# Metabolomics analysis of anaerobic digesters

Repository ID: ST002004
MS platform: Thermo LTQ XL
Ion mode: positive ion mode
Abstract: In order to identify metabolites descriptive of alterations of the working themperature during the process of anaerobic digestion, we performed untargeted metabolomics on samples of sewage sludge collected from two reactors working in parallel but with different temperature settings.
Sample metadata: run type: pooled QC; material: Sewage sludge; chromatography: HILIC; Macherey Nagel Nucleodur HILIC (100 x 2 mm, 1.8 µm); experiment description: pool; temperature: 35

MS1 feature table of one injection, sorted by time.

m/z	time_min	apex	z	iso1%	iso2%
124.086	4.22	1.4e4	-	-	-
505.178	4.22	8.3e3	-	-	-
69.044	4.24	2.8e5	-	-	-
83.060	4.24	2.7e4	-	-	-
300.052	4.25	1.4e4	-	-	-
113.071	4.25	8.4e3	-	-	-
377.145	4.27	3.6e4	-	-	-
199.038	4.27	1.2e4	-	-	-
452.394	4.27	1.0e4	-	-	-
521.172	4.27	9.7e3	-	-	-
137.058	4.28	8.1e3	-	-	-
286.106	4.32	8.0e3	-	-	-
60.044	4.33	2.9e5	-	-	-
59.060	4.35	1.3e5	-	-	-
137.043	4.36	3.1e4	-	-	-
79.989	4.38	3.1e5	-	-	-
60.044	4.38	2.5e5	-	-	-
137.041	4.38	1.1e4	-	-	-
136.064	4.38	7.9e3	-	-	-
287.116	4.39	4.3e4	-	-	-
164.110	4.41	9.8e4	-	-	-
88.075	4.42	3.4e5	-	-	-
60.044	4.42	3.0e5	-	-	-
111.066	4.47	2.5e4	-	-	-
99.055	4.47	1.2e4	-	-	-
268.099	4.47	9.2e3	-	-	-
179.972	4.49	1.3e4	-	-	-
137.041	4.49	1.2e4	-	-	-
113.071	4.49	9.5e3	-	-	-
159.043	4.50	1.2e5	-	-	-
378.148	4.52	8.8e3	-	-	-
69.044	4.53	2.6e5	-	-	-
164.110	4.55	9.5e4	-	-	-
113.046	4.55	8.7e3	-	-	-
327.201	4.57	1.1e4	-	-	-
269.080	4.60	2.1e4	-	-	-
365.157	4.63	1.3e4	-	-	-
88.075	4.64	3.6e5	-	-	-
244.190	4.64	1.1e5	1	10	-
344.228	4.64	7.0e4	-	-	-
226.180	4.64	3.1e4	-	-	-
99.055	4.64	8.4e3	-	-	-
59.060	4.66	1.7e5	-	-	-
83.060	4.66	2.3e4	-	-	-
114.091	4.66	1.3e4	-	-	-
171.043	4.66	7.5e3	-	-	-
69.044	4.68	2.5e5	-	-	-
230.175	4.68	1.7e4	-	-	-
118.086	4.68	8.3e3	-	-	-
60.044	4.71	3.3e5	-	-	-
64.015	4.71	1.8e5	-	-	-
73.039	4.71	9.5e3	-	-	-
139.050	4.72	3.8e4	-	-	-
81.044	4.72	1.1e4	-	-	-
286.106	4.72	8.3e3	-	-	-
136.061	4.75	3.0e5	1	3	-
69.044	4.75	2.4e5	-	-	-
59.060	4.77	1.6e5	-	-	-
64.015	4.77	1.5e5	-	-	-
287.116	4.80	5.2e4	-	-	-
466.227	4.80	1.1e4	-	-	-
112.050	4.80	8.6e3	-	-	-
408.368	4.83	9.5e3	-	-	-
111.066	4.86	3.4e4	-	-	-
112.895	4.86	7.7e3	-	-	-
60.044	4.88	3.2e5	-	-	-
69.044	4.88	2.9e5	-	-	-
88.075	4.89	3.4e5	-	-	-
123.092	4.89	8.9e3	-	-	-
286.120	4.91	7.5e3	-	-	-
126.066	4.96	1.0e5	-	-	-
60.044	4.97	3.4e5	-	-	-
242.113	4.97	7.0e4	-	-	-
99.055	4.97	1.2e4	-	-	-
415.324	4.97	1.0e4	-	-	-
69.044	4.99	3.2e5	-	-	-
64.015	4.99	1.9e5	-	-	-
242.080	4.99	4.4e4	1	9	-
89.079	5.00	8.4e3	-	-	-
397.294	5.02	9.6e3	-	-	-
161.091	5.02	8.6e3	-	-	-
81.044	5.03	8.4e3	-	-	-
165.113	5.03	7.8e3	-	-	-
88.075	5.05	3.5e5	-	-	-
144.982	5.05	9.9e4	-	-	-
259.107	5.05	1.3e4	-	-	-
137.042	5.05	1.1e4	-	-	-
193.143	5.05	7.9e3	-	-	-
243.116	5.05	7.7e3	-	-	-
59.060	5.07	2.3e5	-	-	-
179.972	5.07	1.7e4	-	-	-
399.260	5.07	1.6e4	-	-	-
141.065	5.07	1.3e4	-	-	-
269.107	5.07	1.2e4	-	-	-
199.180	5.07	1.1e4	-	-	-
272.196	5.07	7.6e3	-	-	-
152.959	5.08	9.3e3	-	-	-
60.044	5.11	3.8e5	-	-	-
286.107	5.13	1.2e4	-	-	-
389.257	5.14	1.2e4	-	-	-
270.091	5.17	3.9e4	-	-	-
270.084	5.17	8.5e3	-	-	-
96.921	5.17	7.7e3	-	-	-
88.075	5.19	3.2e5	-	-	-
73.039	5.19	9.8e3	-	-	-
60.044	5.20	3.6e5	1	1	-
64.015	5.20	2.7e5	-	-	-
165.113	5.20	9.5e3	-	-	-
69.044	5.22	3.4e5	-	-	-
307.043	5.22	5.3e4	-	-	-
372.036	5.22	1.1e4	-	-	-
144.982	5.24	1.2e5	-	-	-
268.097	5.24	1.3e4	-	-	-
124.086	5.24	1.3e4	-	-	-
216.159	5.25	9.9e3	-	-	-
69.044	5.27	3.0e5	-	-	-
137.043	5.27	1.3e4	-	-	-
284.098	5.30	1.3e4	-	-	-
227.128	5.33	7.5e3	-	-	-
268.098	5.38	1.6e4	-	-	-
512.415	5.38	1.0e4	-	-	-
397.295	5.38	9.6e3	-	-	-
103.955	5.39	8.5e3	-	-	-
570.456	5.39	8.3e3	-	-	-
60.044	5.41	3.9e5	-	-	-
64.015	5.41	2.2e5	1	2	-
79.988	5.41	1.5e4	-	-	-
286.107	5.41	1.4e4	-	-	-
288.119	5.41	7.9e3	-	-	-
159.043	5.42	6.3e4	-	-	-
263.009	5.44	1.5e4	-	-	-
81.044	5.44	1.0e4	-	-	-
69.044	5.45	3.4e5	-	-	-
380.191	5.45	1.4e4	-	-	-
165.113	5.45	1.2e4	-	-	-
363.165	5.47	9.2e3	-	-	-
59.060	5.48	2.7e5	-	-	-
269.106	5.51	1.4e4	-	-	-
131.081	5.55	8.6e3	-	-	-
358.368	5.56	8.6e3	-	-	-
175.107	5.58	1.6e4	-	-	-
258.242	5.58	1.4e4	-	-	-
111.066	5.58	1.4e4	-	-	-
368.028	5.58	1.1e4	-	-	-
277.128	5.58	7.8e3	-	-	-
144.982	5.59	2.0e5	1	3	-
269.080	5.59	6.3e4	-	-	-
414.321	5.59	4.2e4	-	-	-
161.092	5.59	2.7e4	-	-	-
129.065	5.59	1.7e4	-	-	-
210.079	5.59	8.5e3	-	-	-
165.113	5.61	2.4e4	-	-	-
251.069	5.61	1.6e4	-	-	-
266.088	5.61	1.3e4	-	-	-
179.972	5.61	1.3e4	-	-	-
123.092	5.61	1.2e4	-	-	-
526.430	5.61	1.1e4	-	-	-
308.170	5.61	1.0e4	-	-	-
378.321	5.61	8.9e3	-	-	-
59.060	5.62	3.4e5	-	-	-
81.987	5.62	4.5e4	-	-	-
286.107	5.62	1.8e4	-	-	-
300.965	5.62	1.2e4	-	-	-
69.044	5.64	3.6e5	-	-	-
64.015	5.64	3.6e5	-	-	-
83.060	5.64	4.0e4	-	-	-
458.347	5.64	3.0e4	-	-	-
118.086	5.64	2.7e4	-	-	-
104.992	5.64	1.6e4	-	-	-
389.257	5.64	1.3e4	-	-	-
168.933	5.64	1.1e4	-	-	-
206.024	5.64	1.0e4	-	-	-
177.032	5.65	6.5e4	-	-	-
251.077	5.65	1.2e4	-	-	-
198.922	5.65	1.1e4	-	-	-
59.060	5.67	3.3e5	-	-	-
370.295	5.67	4.5e4	-	-	-
151.096	5.67	1.4e4	-	-	-
330.336	5.67	1.2e4	-	-	-
391.284	5.67	1.0e4	-	-	-
328.320	5.67	9.6e3	-	-	-
286.120	5.68	1.7e4	-	-	-
60.044	5.70	3.3e5	-	-	-
388.254	5.70	6.7e4	-	-	-
165.113	5.70	2.2e4	-	-	-
268.098	5.70	1.0e4	-	-	-
287.117	5.73	1.3e5	-	-	-
171.149	5.73	6.0e4	1	8	-
112.050	5.74	2.3e5	-	-	-
145.097	5.74	1.8e4	-	-	-
113.045	5.74	1.0e4	-	-	-
267.172	5.74	9.1e3	-	-	-
325.072	5.76	1.1e4	-	-	-
286.122	5.77	2.2e4	-	-	-
195.122	5.79	1.5e4	-	-	-
73.039	5.79	8.4e3	-	-	-
286.121	5.81	2.3e4	-	-	-
286.107	5.81	1.6e4	-	-	-
200.902	5.81	1.6e4	-	-	-
152.959	5.81	1.4e4	-	-	-
